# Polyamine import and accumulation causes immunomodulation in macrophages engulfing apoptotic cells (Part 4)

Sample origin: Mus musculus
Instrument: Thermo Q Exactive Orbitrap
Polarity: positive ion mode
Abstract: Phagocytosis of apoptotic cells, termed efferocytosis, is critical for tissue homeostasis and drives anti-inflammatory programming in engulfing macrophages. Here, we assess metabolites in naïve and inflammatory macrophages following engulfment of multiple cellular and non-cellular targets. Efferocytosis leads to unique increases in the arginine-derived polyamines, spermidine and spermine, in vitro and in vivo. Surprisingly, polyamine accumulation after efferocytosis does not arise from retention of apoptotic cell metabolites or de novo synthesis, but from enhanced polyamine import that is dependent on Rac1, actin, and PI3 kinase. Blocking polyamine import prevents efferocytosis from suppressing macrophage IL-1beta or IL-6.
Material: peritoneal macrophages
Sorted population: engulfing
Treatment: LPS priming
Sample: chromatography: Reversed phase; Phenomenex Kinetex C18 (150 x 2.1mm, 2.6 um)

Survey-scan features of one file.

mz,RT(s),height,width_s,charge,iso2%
287.232,111,9.6e4,7,-,-
497.342,111,8.8e4,5,-,-
406.279,111,7.9e4,6,-,-
250.146,111,7.8e4,2,-,-
154.097,111,7.0e4,10,-,-
73.047,111,6.0e4,5,-,-
165.102,111,5.8e4,1,-,-
247.201,111,8.5e5,2,-,-
115.123,111,5.4e5,10,-,-
69.046,111,3.2e5,31,-,-
252.216,111,3.0e5,3,-,-
345.226,111,2.2e5,3,-,-
305.093,111,2.0e5,2,-,-
194.117,111,1.9e5,5,-,-
190.071,111,1.6e5,2,-,-
148.087,111,1.2e5,11,-,-
208.096,111,1.0e5,2,-,-
289.248,111,9.5e4,2,-,-
159.149,111,8.3e4,8,-,-
309.205,111,6.9e4,2,-,-
137.107,111,6.8e4,7,-,-
73.066,111,6.2e4,2,-,-
142.142,111,5.6e4,8,-,-
199.020,111,5.6e4,3,-,-
202.143,112,1.2e6,2,1,-
207.159,112,3.8e5,3,-,-
170.117,112,3.6e5,2,-,-
256.190,112,3.4e5,3,-,-
305.242,112,2.5e5,2,-,-
197.117,112,2.1e5,6,-,-
309.226,112,1.7e5,2,-,-
274.201,112,1.7e5,6,-,-
141.102,112,1.2e5,4,-,-
169.122,112,1.2e5,11,-,-
288.216,112,9.6e4,5,-,-
354.284,112,9.1e4,2,-,-
143.070,112,7.9e4,10,-,-
330.227,112,7.9e4,8,-,-
223.988,112,1.4e6,12,-,-
107.071,112,5.5e5,3,-,-
230.175,112,4.6e5,2,-,-
133.033,112,4.0e5,6,-,-
212.164,112,3.4e5,5,-,-
496.339,112,3.0e5,8,-,-
142.122,112,2.6e5,5,-,-
201.148,112,2.3e5,3,-,-
207.017,112,2.2e5,9,-,-
89.060,112,2.1e5,4,-,-
167.154,112,2.1e5,10,-,-
111.025,112,1.7e5,3,-,-
134.530,112,1.6e5,8,-,-
275.232,112,1.6e5,2,-,-
121.101,112,1.5e5,4,-,-
354.931,112,1.4e5,8,-,-
349.258,112,1.3e5,2,-,-
523.358,112,1.2e5,6,-,-
211.132,112,1.2e5,13,-,-
227.127,112,1.1e5,9,-,-
140.107,112,1.1e5,5,-,-
179.070,112,1.0e5,4,-,-
146.060,112,9.1e4,3,-,-
502.292,112,7.9e4,7,-,-
115.050,112,7.7e4,10,-,-
165.091,112,7.5e4,3,-,-
193.122,112,6.8e4,8,-,-
85.048,112,6.5e4,7,-,-
114.074,112,1.3e6,9,-,-
132.035,112,1.2e6,7,-,-
185.114,112,9.8e5,2,-,-
367.237,112,4.6e5,2,1,-
117.066,112,3.9e5,14,-,-
438.297,112,3.0e5,6,1,-
111.081,112,2.2e5,9,-,-
95.061,112,1.7e5,12,-,-
325.248,112,1.6e5,3,-,-
135.080,112,1.6e5,3,-,-
123.117,112,1.4e5,6,-,-
167.106,112,1.3e5,14,-,-
126.066,112,1.2e5,18,-,-
219.975,112,1.2e5,10,-,-
331.208,112,1.2e5,2,-,-
253.143,112,1.2e5,5,-,-
274.273,112,1.1e5,9,-,-
179.106,112,1.1e5,8,-,-
494.322,112,9.5e4,5,-,-
348.197,112,8.3e4,3,-,-
177.127,112,8.2e4,3,-,-
169.170,112,8.1e4,8,-,-
157.122,112,7.9e4,5,-,-
223.169,112,7.2e4,6,-,-
269.174,112,6.6e4,8,-,-
480.344,112,6.5e4,3,-,-
127.039,112,5.3e4,4,-,-
105.043,113,1.5e6,6,1,-
89.069,113,5.0e5,9,-,-
81.045,113,3.7e5,12,-,-
544.338,113,3.2e5,4,-,-
217.104,113,3.0e5,3,-,-
229.140,113,2.8e5,2,-,-
468.254,113,2.7e5,3,-,-
